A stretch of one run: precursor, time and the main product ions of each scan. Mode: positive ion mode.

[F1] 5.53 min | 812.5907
(754.5345,100.0)|(752.5209,14.1)|(184.0733,11.6)|(627.5273,8.3)|(693.4480,3.4)|(794.5987,2.4)

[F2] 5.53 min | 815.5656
(219.1741,100.0)|(233.1888,47.7)|(798.5400,34.4)|(757.5486,34.3)|(184.0718,16.5)|(757.5731,11.2)|(756.4836,9.6)|(609.2794,8.8)|(784.5051,8.7)|(802.5349,7.9)

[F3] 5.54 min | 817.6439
(730.5369,100.0)|(817.6495,10.5)|(184.0734,10.1)|(800.5201,7.8)|(219.1742,7.2)|(179.1072,4.0)|(470.2270,2.6)

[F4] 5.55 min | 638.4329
(638.4323,100.0)|(621.3103,48.0)|(88.1135,24.5)|(509.1851,9.9)|(565.2493,6.9)|(453.1231,2.1)|(335.1793,2.0)|(279.1153,1.4)|(223.0503,1.4)|(271.2051,1.1)

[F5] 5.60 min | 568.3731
(551.3283,100.0)|(439.2030,48.3)|(495.2657,39.1)|(383.1415,15.0)|(327.0775,6.2)

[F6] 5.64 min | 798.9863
(391.2789,100.0)|(184.0771,36.8)|(149.0302,21.5)|(778.5236,20.7)|(613.5305,13.8)|(516.3168,4.2)|(391.2996,3.7)

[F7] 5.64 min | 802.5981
(219.1746,100.0)|(220.1775,67.3)|(785.5267,47.1)|(729.4653,12.2)|(203.1438,6.6)|(204.1474,3.4)|(799.9915,3.4)|(619.4695,2.7)|(743.4596,2.7)|(673.4053,2.6)

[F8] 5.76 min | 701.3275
(184.0744,100.0)|(684.4814,14.7)|(550.4146,9.2)|(532.3967,3.9)|(166.0640,3.3)

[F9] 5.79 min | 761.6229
(703.5732,100.0)|(184.0730,22.6)|(761.6201,20.7)

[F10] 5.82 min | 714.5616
(573.4872,100.0)|(703.5728,64.9)|(184.0735,34.7)|(666.4854,21.7)|(542.4915,10.6)|(704.5777,4.9)|(697.4779,2.3)|(599.5152,2.3)

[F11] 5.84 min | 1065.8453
(782.5756,100.0)|(725.5613,38.5)|(703.5760,37.9)|(804.5383,27.0)|(784.5792,25.2)|(184.0759,12.2)|(828.5203,12.2)|(703.5392,11.2)|(725.5391,10.0)|(703.6031,9.8)

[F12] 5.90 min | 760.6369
(184.0726,100.0)|(185.0778,18.4)|(619.4746,17.3)|(186.0773,13.4)|(717.4412,11.2)|(704.5779,8.1)

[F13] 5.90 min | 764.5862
(623.5029,100.0)|(184.0732,51.2)|(706.5396,32.6)|(337.2737,7.6)|(751.5722,6.1)|(705.4849,2.1)|(692.5005,2.0)

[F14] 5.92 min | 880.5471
(603.5350,100.0)|(863.5615,16.6)

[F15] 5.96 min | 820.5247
(733.5555,100.0)|(184.0733,24.9)|(732.5486,13.8)|(761.4487,7.5)|(185.0767,2.2)

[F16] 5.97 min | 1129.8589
(1129.8513,100.0)|(751.5981,16.4)|(804.5498,16.2)|(751.5684,12.7)|(754.5188,8.2)|(729.5984,7.7)|(733.5501,7.4)|(782.5903,6.9)|(725.5487,6.6)|(732.5598,5.5)

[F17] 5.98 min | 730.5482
(184.0731,100.0)|(185.0764,30.6)|(712.5820,8.8)|(728.2591,3.7)|(125.0004,3.6)

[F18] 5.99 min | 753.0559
(693.5056,100.0)|(184.0751,61.7)|(569.5039,48.9)|(692.4864,39.1)|(568.5079,25.2)|(694.4854,20.8)|(695.4700,20.1)|(568.4797,13.1)|(692.5223,7.4)|(571.4765,5.4)

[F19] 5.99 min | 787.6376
(729.5858,100.0)|(184.0736,39.7)|(727.5684,19.4)|(770.5591,6.9)|(728.4791,6.0)|(186.0808,4.4)|(659.4519,3.7)|(185.0805,3.4)|(646.5035,3.1)|(550.3271,2.9)

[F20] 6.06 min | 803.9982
(783.5737,100.0)|(782.5681,95.4)|(184.0732,70.3)|(784.5710,47.8)|(745.4804,22.8)|(621.4811,18.7)|(185.0766,9.2)|(758.5667,8.5)|(780.5514,4.4)|(413.2642,2.2)

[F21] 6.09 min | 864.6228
(806.5661,100.0)|(864.6198,50.0)|(540.5355,18.3)|(184.0734,9.4)|(522.5244,7.9)

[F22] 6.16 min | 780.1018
(759.5710,100.0)|(758.5679,65.7)|(760.5758,52.2)|(184.0733,47.5)|(721.4768,21.9)|(597.4852,15.9)|(185.0766,6.0)|(575.5010,4.1)

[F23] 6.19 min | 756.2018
(184.0716,100.0)|(185.0757,8.9)

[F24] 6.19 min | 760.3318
(184.0728,100.0)|(185.0760,43.6)|(186.0779,19.4)|(758.1455,5.9)|(125.0002,5.9)|(86.0981,2.5)

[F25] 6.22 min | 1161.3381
(780.5470,100.0)|(758.5682,78.8)|(1161.3408,78.5)|(806.5638,56.2)|(784.5841,31.2)|(781.5530,23.3)|(782.5568,19.3)|(759.5732,14.9)|(184.0722,10.8)|(721.4731,10.3)

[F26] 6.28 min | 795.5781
(784.5836,100.0)|(795.5723,28.8)|(747.4865,17.3)|(184.0737,16.8)|(623.4971,9.8)|(785.5845,6.7)|(787.5915,5.1)|(786.5923,4.7)|(601.5178,2.1)

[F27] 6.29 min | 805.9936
(785.5867,100.0)|(784.5836,66.3)|(786.5870,47.0)|(184.0733,44.1)|(747.4905,17.9)|(623.4971,14.2)|(185.0765,4.8)|(601.5233,3.3)|(747.5676,2.7)

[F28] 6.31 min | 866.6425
(808.5830,100.0)|(184.0737,10.3)

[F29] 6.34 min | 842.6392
(784.5834,100.0)|(842.6331,26.0)|(184.0732,11.6)

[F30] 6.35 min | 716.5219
(575.5029,100.0)|(716.5314,56.0)|(184.0739,10.4)

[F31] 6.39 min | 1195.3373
(1195.3428,100.0)|(785.5866,35.8)|(786.5888,26.6)|(784.5821,23.5)|(787.5981,8.9)|(184.0751,5.0)|(808.5870,3.7)|(809.5820,3.5)|(810.5985,3.0)|(803.5551,2.2)

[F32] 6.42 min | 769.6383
(580.5364,100.0)|(579.5346,19.3)|(752.5508,10.3)|(184.0736,3.6)

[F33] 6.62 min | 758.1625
(184.0734,100.0)|(185.0761,5.5)|(125.0002,2.8)|(739.6088,2.1)

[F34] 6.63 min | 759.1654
(184.0738,100.0)|(185.0765,19.4)|(186.0767,3.7)|(124.9999,2.7)|(740.6116,2.4)

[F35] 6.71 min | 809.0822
(749.5096,100.0)|(625.5159,88.0)|(184.0737,72.1)|(786.5997,51.4)|(750.5129,42.2)|(626.5192,40.0)|(788.6065,39.8)|(787.6037,35.0)|(809.0786,27.8)|(789.6157,26.0)

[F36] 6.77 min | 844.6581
(786.5994,100.0)|(184.0730,12.2)

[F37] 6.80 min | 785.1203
(184.0731,100.0)|(185.0751,13.6)|(782.5709,5.7)|(125.0014,3.9)|(760.5837,2.8)|(783.5767,2.7)|(761.5919,2.5)|(186.0762,2.0)

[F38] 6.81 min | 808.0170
(787.5996,100.0)|(786.5955,95.8)|(184.0726,47.5)|(788.5997,45.6)|(185.0768,4.8)|(749.4999,2.1)

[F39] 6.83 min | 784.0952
(184.0727,100.0)|(185.0748,9.2)|(124.9995,3.3)|(766.6322,2.5)

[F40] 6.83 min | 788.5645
(184.0726,100.0)|(185.0757,56.5)|(186.0775,30.4)|(786.0880,12.4)|(125.0003,6.2)|(86.0981,2.5)

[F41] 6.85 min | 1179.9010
(786.5941,100.0)|(787.6000,48.2)|(184.0721,5.5)|(808.5884,3.6)|(836.6225,2.3)

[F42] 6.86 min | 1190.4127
(808.5756,100.0)|(786.6034,87.5)|(774.6056,11.2)|(787.6054,8.9)|(184.0732,5.7)|(809.5919,5.3)|(749.5062,4.6)|(782.5784,3.6)|(788.6027,2.7)|(784.0775,2.1)

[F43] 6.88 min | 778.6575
(720.5898,100.0)|(637.5530,21.7)|(184.0733,17.7)

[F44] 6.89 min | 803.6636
(803.6558,100.0)|(745.5932,79.2)|(184.0726,27.9)|(413.2656,7.0)|(744.5851,4.1)|(185.0753,1.7)

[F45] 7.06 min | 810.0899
(184.0729,100.0)|(810.0917,39.8)|(784.5812,25.0)|(785.5912,18.6)|(763.5981,8.9)|(781.6194,6.5)|(651.5424,5.9)|(791.6328,5.7)|(762.5969,4.9)|(770.5945,4.9)

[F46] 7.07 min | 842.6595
(842.6533,100.0)|(786.5983,39.0)|(184.0726,10.4)|(783.5305,6.4)|(782.6187,2.8)|(784.5971,1.7)|(659.5358,1.4)|(657.5807,1.4)|(680.6142,0.9)

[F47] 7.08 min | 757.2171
(184.0728,100.0)|(616.5547,47.6)|(616.5829,23.8)|(185.0784,13.0)|(615.5566,7.9)

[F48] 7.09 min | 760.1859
(184.0732,100.0)|(185.0759,13.1)|(742.6326,4.0)|(125.0001,2.8)|(758.2142,2.1)

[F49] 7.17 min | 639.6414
(639.6373,100.0)|(622.3132,62.1)|(88.1138,39.2)|(510.1879,17.2)|(566.2596,7.7)|(509.1920,7.1)|(534.5256,6.3)|(454.1204,5.5)|(264.2589,4.3)|(534.5068,4.2)

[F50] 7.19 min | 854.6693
(796.6191,100.0)|(854.6718,70.6)|(753.5644,24.3)|(184.0734,15.2)|(794.6251,5.2)|(752.5453,5.0)|(794.5111,2.6)|(669.5908,2.0)|(794.6000,2.0)

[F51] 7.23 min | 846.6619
(788.6157,100.0)|(184.0733,23.2)

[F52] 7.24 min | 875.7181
(788.6147,100.0)|(184.0733,11.0)

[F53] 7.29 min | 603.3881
(88.1136,100.0)|(89.1166,30.3)|(585.5692,7.9)|(335.1764,3.0)|(279.1173,2.7)

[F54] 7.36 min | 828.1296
(821.6406,100.0)|(822.6552,86.2)|(184.0731,43.8)|(795.6262,38.9)|(762.5790,31.3)|(774.5781,18.9)|(796.6495,11.9)|(763.5879,10.7)|(644.5784,9.8)|(650.5856,9.0)

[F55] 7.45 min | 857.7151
(799.6641,100.0)|(857.7100,61.7)|(184.0726,15.9)|(797.6392,4.9)

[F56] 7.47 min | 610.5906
(575.5020,100.0)|(339.2896,64.7)|(311.2587,58.0)|(593.5143,13.4)|(355.0696,3.4)|(313.2755,3.4)|(337.2753,2.6)

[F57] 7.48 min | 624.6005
(624.5995,100.0)|(327.2639,14.6)|(589.4972,10.7)|(491.4096,10.6)|(435.3474,8.1)|(519.4415,8.0)|(59.0666,7.9)|(565.5726,7.7)|(607.5385,5.8)|(88.1150,5.7)

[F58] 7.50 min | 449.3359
(449.3366,100.0)|(59.0633,67.3)|(419.3108,19.2)|(419.8101,3.5)|(410.3138,2.1)|(262.2458,1.8)|(410.2964,1.5)|(162.9453,1.3)

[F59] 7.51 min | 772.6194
(772.6165,100.0)|(184.0732,15.2)|(631.5637,13.2)

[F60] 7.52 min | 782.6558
(764.6361,100.0)|(602.5870,40.5)|(184.0729,18.9)|(262.2551,15.8)|(641.5797,9.6)|(723.5037,8.4)|(620.5972,7.9)|(584.5755,7.3)|(599.5018,3.9)|(390.3100,3.0)

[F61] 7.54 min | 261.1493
(98.9758,100.0)|(140.0022,34.3)|(159.0360,29.2)|(201.0635,26.3)|(160.0374,20.5)|(158.9982,17.5)|(141.0024,16.3)|(244.1289,16.3)|(226.1167,13.9)|(201.0268,13.1)

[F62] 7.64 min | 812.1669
(809.6488,100.0)|(810.6512,82.8)|(788.6727,66.8)|(787.6674,61.3)|(184.0719,51.0)|(812.1642,44.4)|(750.5757,23.8)|(776.5878,20.2)|(626.5843,13.6)|(752.5755,12.9)

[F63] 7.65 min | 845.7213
(787.6661,100.0)|(845.7179,24.4)|(184.0728,15.0)

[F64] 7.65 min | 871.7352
(813.6818,100.0)|(871.7355,19.2)|(184.0734,12.4)

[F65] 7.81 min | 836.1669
(776.5918,100.0)|(652.5984,76.5)|(777.5970,31.2)|(836.1657,26.5)|(653.6010,19.0)

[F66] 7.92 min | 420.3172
(420.3201,100.0)|(325.0384,21.4)|(411.3105,19.0)|(162.9465,10.7)|(313.0052,10.1)|(403.1467,8.4)|(297.0089,5.7)|(385.3509,5.6)|(149.0201,5.5)|(264.2737,5.3)

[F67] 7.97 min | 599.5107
(599.5126,100.0)|(59.0629,13.4)|(413.2661,3.8)|(564.5007,1.6)|(582.5020,1.5)|(564.5258,1.1)|(543.4388,1.1)|(231.0921,1.0)|(88.1152,0.7)|(326.2784,0.6)

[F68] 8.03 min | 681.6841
(664.4527,100.0)|(681.6804,47.9)|(608.3879,26.2)|(59.0632,16.5)|(552.3264,15.6)|(496.2683,15.5)|(88.1130,12.0)|(643.5236,5.2)|(495.2642,5.0)|(607.3817,4.8)

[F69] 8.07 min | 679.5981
(59.0628,100.0)|(602.5882,30.1)|(602.5209,18.7)|(379.2857,14.1)|(603.5956,11.4)|(380.2816,10.1)|(382.3026,9.9)|(620.5882,8.7)|(262.2521,7.0)|(383.3253,5.4)

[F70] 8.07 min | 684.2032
(684.2028,100.0)|(429.0898,20.4)|(341.0176,14.3)|(355.0662,7.2)|(281.0504,3.3)|(221.0837,3.3)|(651.1445,2.5)|(266.9994,2.0)|(666.6482,1.2)|(324.9984,1.1)

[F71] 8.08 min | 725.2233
(643.5205,100.0)|(335.1206,28.8)|(413.2637,14.4)|(708.5328,10.0)|(666.5009,9.7)|(609.3868,7.0)|(643.5771,4.8)|(59.0646,3.6)|(667.2280,2.4)

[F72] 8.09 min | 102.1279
(102.1295,100.0)|(60.0847,39.5)|(60.0481,39.1)|(58.0687,4.2)|(74.0993,2.1)|(57.0751,1.3)

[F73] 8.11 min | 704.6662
(704.6656,100.0)|(59.0621,8.1)|(184.0748,6.1)|(628.5812,5.2)|(628.6195,1.7)|(686.6965,1.2)|(369.3665,0.9)

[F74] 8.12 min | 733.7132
(733.7091,100.0)|(88.1129,17.0)|(184.0727,10.9)|(579.5372,6.2)|(716.7170,4.6)|(133.0894,3.0)

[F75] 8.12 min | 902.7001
(902.6950,100.0)|(815.6961,41.6)|(184.0729,12.4)|(843.6102,4.3)|(844.6713,1.9)|(719.6158,1.2)

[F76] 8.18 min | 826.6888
(815.6936,100.0)|(184.0732,27.4)|(778.6038,19.5)|(654.6155,8.6)|(436.3428,2.6)|(808.6799,2.1)

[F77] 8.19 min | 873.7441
(815.6960,100.0)|(184.0730,14.9)|(786.5962,7.8)

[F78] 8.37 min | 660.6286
(642.6152,100.0)|(429.3703,18.7)|(445.3682,15.7)|(262.2533,14.3)|(264.2710,10.3)|(578.5230,7.9)|(276.2639,5.4)|(624.6051,4.7)|(430.3671,3.9)|(378.2767,3.8)

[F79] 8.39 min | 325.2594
(88.1135,100.0)|(325.2627,49.0)|(238.1559,26.5)|(127.0714,14.5)|(208.1723,11.6)|(308.2588,11.2)|(224.1389,11.0)|(242.1831,9.3)|(223.1058,8.2)|(283.1626,7.7)

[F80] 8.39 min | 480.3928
(480.3940,100.0)|(88.1129,86.3)|(89.1158,37.2)|(90.1206,4.7)|(372.9735,2.1)

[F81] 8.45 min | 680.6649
(680.6653,100.0)|(663.4555,14.2)|(59.0629,12.5)|(383.3152,6.8)|(607.3968,4.2)|(435.3483,3.9)|(381.2998,3.7)|(551.3267,3.3)|(604.5977,3.3)|(547.4712,3.1)

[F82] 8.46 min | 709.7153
(709.7170,100.0)|(88.1126,27.5)|(604.6008,16.6)|(622.6088,7.0)|(264.2681,1.7)|(236.2388,0.8)

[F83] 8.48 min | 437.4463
(88.1132,100.0)|(392.2934,35.4)|(149.0252,29.0)|(150.0259,19.7)|(280.1771,15.1)|(350.3375,13.9)|(167.0375,7.4)|(392.2682,7.3)|(396.2903,6.5)|(168.0356,4.8)

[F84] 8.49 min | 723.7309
(723.7327,100.0)|(370.3553,67.9)|(369.3514,46.7)|(102.1291,34.7)|(688.5771,17.3)|(604.6033,7.9)|(608.5795,7.5)|(606.6125,6.3)|(663.4341,6.1)|(606.5985,5.4)

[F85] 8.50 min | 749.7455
(749.7468,100.0)|(102.1286,27.7)|(648.6306,6.7)|(631.6240,5.8)|(632.6179,5.8)|(630.6196,5.3)|(430.3298,4.6)|(308.2902,3.3)|(282.2659,2.5)|(321.2000,1.9)

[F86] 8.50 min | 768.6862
(768.6860,100.0)|(88.1133,16.4)|(579.5415,1.9)|(495.3963,1.8)|(627.5356,1.8)|(310.3037,1.1)|(184.0735,1.0)|(766.2502,0.7)|(309.2848,0.5)|(363.2824,0.5)

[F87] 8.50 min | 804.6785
(804.6768,100.0)|(414.2693,36.0)|(413.2660,35.1)|(184.0726,10.4)|(369.3518,4.5)|(703.5761,1.8)|(744.4432,1.8)|(745.4705,1.1)|(531.3794,0.9)|(301.1440,0.9)

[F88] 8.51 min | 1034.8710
(644.5925,100.0)|(1034.8721,42.9)|(413.2678,9.6)|(1017.7973,9.4)|(308.2837,2.6)

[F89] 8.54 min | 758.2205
(758.2194,100.0)|(281.0507,15.2)|(503.1069,11.6)|(429.0867,8.6)|(341.0176,6.9)|(415.0366,4.7)|(355.0710,4.5)|(221.0837,2.7)|(184.0736,1.7)|(147.0652,1.6)

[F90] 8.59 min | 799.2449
(392.2858,100.0)|(391.2861,86.6)|(799.2555,62.7)|(149.0228,28.0)|(781.6714,13.5)|(279.1555,12.1)|(167.0339,12.1)|(409.3143,9.4)|(737.4323,6.4)|(184.0726,5.7)

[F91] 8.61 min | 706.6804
(706.6801,100.0)|(411.3466,33.9)|(433.3308,28.0)|(385.3463,27.9)|(573.4900,25.3)|(689.5703,16.5)|(409.3330,11.3)|(547.4696,8.6)|(59.0637,8.3)|(407.3083,8.1)

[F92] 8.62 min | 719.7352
(719.7332,100.0)|(618.6173,38.2)|(88.1136,28.4)|(339.2890,9.8)|(632.6313,9.6)|(340.2921,9.6)|(282.2796,7.5)|(659.6223,7.3)|(283.2884,7.0)|(659.5967,4.9)

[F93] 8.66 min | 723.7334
(723.7320,100.0)|(88.1137,36.5)|(618.6160,22.2)|(636.6282,8.5)|(370.3542,3.0)|(264.2681,2.9)|(369.3521,2.5)|(600.6108,1.8)|(624.6231,0.9)|(282.2799,0.8)

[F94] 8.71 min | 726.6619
(726.6562,100.0)|(88.1133,21.6)|(335.1202,4.2)|(357.1985,3.7)|(369.3457,3.6)|(308.2979,3.3)|(685.4388,3.1)|(310.3127,3.1)|(413.2695,2.9)|(709.6509,2.5)

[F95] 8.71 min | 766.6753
(766.6704,100.0)|(88.1135,16.7)|(308.2961,3.2)|(361.2767,2.1)|(102.1273,0.8)|(581.5427,0.7)|(338.2127,0.6)|(581.5605,0.5)

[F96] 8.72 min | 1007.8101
(990.7647,100.0)|(282.2804,61.8)|(990.7969,44.6)|(906.7426,28.0)|(611.5437,20.6)|(617.5529,16.8)|(722.5280,11.3)|(310.3130,11.2)|(920.7117,10.2)|(947.6097,7.8)

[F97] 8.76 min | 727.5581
(727.5578,100.0)|(88.1128,5.0)|(359.2153,4.9)|(709.5373,1.0)|(359.2361,1.0)|(686.4307,0.9)|(89.1151,0.8)|(197.0836,0.6)|(413.2547,0.5)

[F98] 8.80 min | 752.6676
(752.6711,100.0)|(88.1133,28.6)|(102.1293,12.8)|(549.4936,6.4)|(521.4571,4.4)|(361.2749,4.4)|(633.6366,3.4)|(653.6673,3.2)|(640.4910,1.9)|(735.5936,1.7)

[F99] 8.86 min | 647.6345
(612.5976,100.0)|(332.3224,5.7)|(630.6121,5.3)|(360.3432,3.5)|(360.3619,3.0)|(645.4953,2.1)

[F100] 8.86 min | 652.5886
(634.6393,100.0)|(265.2716,20.8)|(264.2683,16.5)|(616.6270,12.1)|(266.2753,8.4)|(283.2805,3.4)|(632.6319,2.9)|(604.6284,2.6)|(282.2810,2.3)

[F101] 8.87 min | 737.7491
(737.7463,100.0)|(88.1136,62.7)|(632.6332,47.9)|(650.6441,20.6)|(264.2690,7.8)|(614.6265,3.4)|(735.3853,1.9)|(282.2788,1.5)

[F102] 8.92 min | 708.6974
(708.6916,100.0)|(411.3463,36.2)|(435.3457,32.3)|(575.5031,22.0)|(59.0635,11.9)|(632.6310,3.7)|(409.3284,3.2)|(521.4545,2.4)|(603.5306,2.1)|(691.5906,1.2)

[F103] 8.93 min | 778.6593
(778.6642,100.0)|(743.6164,58.3)|(710.3782,16.4)|(473.3264,14.2)|(88.1130,10.2)|(761.6260,9.6)|(221.0472,9.4)|(725.5995,7.2)|(575.5052,4.1)|(467.4024,3.5)

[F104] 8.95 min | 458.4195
(88.1133,100.0)|(458.4198,73.8)|(398.2952,18.6)|(441.3269,8.8)|(315.1811,4.1)|(173.0454,3.1)|(102.1275,2.8)

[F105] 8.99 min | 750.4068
(709.3788,100.0)|(750.4105,19.6)|(88.1127,2.5)

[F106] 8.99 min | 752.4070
(711.3763,100.0)|(752.4062,20.6)|(88.1126,7.3)|(647.6504,6.0)|(653.6656,4.3)|(665.6596,2.8)|(710.3728,2.0)|(710.4007,2.0)

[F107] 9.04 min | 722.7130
(722.7056,100.0)|(425.3616,16.7)|(477.3883,8.9)|(59.0629,7.9)|(463.3781,7.2)|(561.4872,6.3)|(547.4734,5.5)|(607.5635,5.4)|(704.6936,5.2)|(449.3621,3.9)

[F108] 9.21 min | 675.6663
(640.6249,100.0)|(360.3506,38.6)|(642.4719,18.9)|(642.6653,17.3)|(642.8819,13.9)|(642.0890,9.7)|(675.6630,9.0)|(641.6858,7.8)|(658.6369,7.7)|(642.2951,7.3)

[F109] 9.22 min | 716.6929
(716.6898,100.0)|(59.0633,27.1)|(639.6177,0.6)

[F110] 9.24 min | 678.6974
(643.6373,100.0)|(660.6632,27.8)|(641.6295,6.1)|(642.6431,5.9)|(264.2682,5.8)|(362.3575,5.2)|(361.3548,4.4)|(292.3003,3.9)|(363.3621,2.9)|(661.6517,2.3)

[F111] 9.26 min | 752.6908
(752.6910,100.0)|(88.1135,22.1)|(361.2741,1.1)|(711.3873,1.1)|(89.1152,0.8)|(692.5033,0.6)|(611.5275,0.6)|(392.2910,0.5)

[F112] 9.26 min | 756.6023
(756.6075,100.0)|(696.5812,26.0)|(337.2418,14.1)|(184.0741,1.2)|(739.5779,1.1)|(397.2925,1.0)|(416.3114,0.9)|(400.2717,0.8)|(355.2503,0.6)

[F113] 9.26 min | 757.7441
(757.7414,100.0)|(100.1132,18.9)|(697.5888,15.4)|(337.2389,6.0)|(338.2461,4.1)|(389.2752,2.8)|(361.2770,2.2)|(637.5446,1.2)|(696.5829,1.2)|(740.5205,0.9)

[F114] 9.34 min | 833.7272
(833.7245,100.0)|(522.4587,21.4)|(521.4567,13.9)|(88.1127,11.0)|(816.6716,6.3)|(576.5062,5.1)|(574.4887,3.3)|(602.5242,2.4)|(573.4846,1.4)|(550.4947,1.4)

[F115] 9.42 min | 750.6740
(750.6705,100.0)|(88.1129,16.1)|(453.3936,6.2)|(477.3928,4.7)|(575.5012,3.5)|(493.4248,2.3)|(451.3766,1.9)|(561.4857,1.6)|(491.4078,1.4)|(549.4856,1.3)

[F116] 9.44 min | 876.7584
(876.7595,100.0)|(577.4919,21.7)|(589.4988,10.3)|(603.5290,9.9)|(579.5003,5.3)|(591.4981,4.5)|(794.6317,4.4)|(859.7384,4.4)|(725.6411,3.6)|(575.5071,2.3)

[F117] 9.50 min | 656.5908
(369.3512,100.0)|(656.5859,49.9)|(439.3763,21.6)|(591.3766,13.9)|(309.0442,13.5)|(621.4239,8.6)|(639.5731,8.0)|(639.4478,7.0)|(495.4439,6.2)|(383.3204,5.7)

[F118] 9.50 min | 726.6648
(726.6698,100.0)|(509.4537,20.9)|(481.4294,20.4)|(467.4136,15.9)|(453.3949,6.9)|(88.1136,4.9)|(495.4451,3.4)|(537.4820,2.8)|(685.4289,2.2)|(439.3686,2.1)

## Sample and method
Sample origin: Homo sapiens
Material: plasma
Treatment: peak exercise
Clinical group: healthy control
Method: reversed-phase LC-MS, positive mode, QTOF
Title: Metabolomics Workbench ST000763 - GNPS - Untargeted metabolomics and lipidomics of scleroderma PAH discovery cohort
